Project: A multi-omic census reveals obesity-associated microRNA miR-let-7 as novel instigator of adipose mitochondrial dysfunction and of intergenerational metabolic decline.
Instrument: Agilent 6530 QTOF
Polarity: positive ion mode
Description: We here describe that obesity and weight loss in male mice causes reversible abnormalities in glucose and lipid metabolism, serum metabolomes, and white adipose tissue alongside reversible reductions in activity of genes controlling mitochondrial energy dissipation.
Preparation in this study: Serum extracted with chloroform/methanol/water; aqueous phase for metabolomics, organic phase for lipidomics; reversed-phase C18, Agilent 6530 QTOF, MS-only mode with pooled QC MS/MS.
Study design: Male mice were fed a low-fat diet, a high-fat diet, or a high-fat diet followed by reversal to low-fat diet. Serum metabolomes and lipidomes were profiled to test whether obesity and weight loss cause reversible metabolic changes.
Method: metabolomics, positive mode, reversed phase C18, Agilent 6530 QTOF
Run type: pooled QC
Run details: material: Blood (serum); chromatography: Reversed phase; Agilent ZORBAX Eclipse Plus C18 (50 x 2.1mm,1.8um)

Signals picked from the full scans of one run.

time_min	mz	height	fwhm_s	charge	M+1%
6.58	396.2576	8.0e2	9	-	-
6.58	693.3602	7.8e2	5	-	-
6.61	132.0997	1.0e3	12	-	-
6.61	159.0223	1.0e3	7	-	-
6.61	304.1799	7.7e2	24	-	-
6.61	346.2530	6.3e2	11	-	-
6.64	90.9354	1.5e3	59	-	-
6.64	269.2088	1.3e3	6	-	-
6.64	279.2311	6.7e2	12	-	-
6.64	135.1168	1.6e3	7	-	-
6.64	371.2624	1.0e3	13	-	-
6.64	509.2789	1.0e3	16	-	-
6.64	899.4436	8.8e2	21	-	-
6.64	99.0895	6.0e2	16	-	-
6.65	281.2459	1.8e3	43	-	-
6.65	468.4175	1.8e3	10	1	41
6.65	331.2027	1.7e3	16	-	-
6.65	127.0768	1.4e3	10	-	-
6.65	108.0803	9.2e2	42	-	-
6.65	149.1286	6.5e2	12	-	-
6.65	463.2178	5.3e2	18	-	-
6.65	862.5931	4.8e2	14	-	-
6.69	151.1008	1.2e3	15	-	-
6.69	286.2071	9.3e2	7	-	-
6.69	722.4963	8.7e2	17	-	-
6.69	356.2637	6.0e2	15	-	-
6.73	864.5175	1.2e3	15	-	-
6.73	249.1086	1.1e3	14	-	-
6.73	586.4096	1.1e3	9	-	-
6.73	341.3578	9.2e2	27	-	-
6.77	352.3385	1.9e3	15	-	-
6.77	147.1121	1.1e3	43	-	-
6.77	228.1340	9.2e2	15	-	-
6.77	353.3383	9.1e2	22	-	-
6.77	104.9590	8.4e2	36	-	-
6.77	315.1758	7.3e2	18	-	-
6.77	535.2768	6.5e2	15	-	-
6.81	353.2432	1.9e3	11	-	-
6.81	263.0781	1.8e3	60	-	-
6.81	543.2312	1.7e3	12	-	-
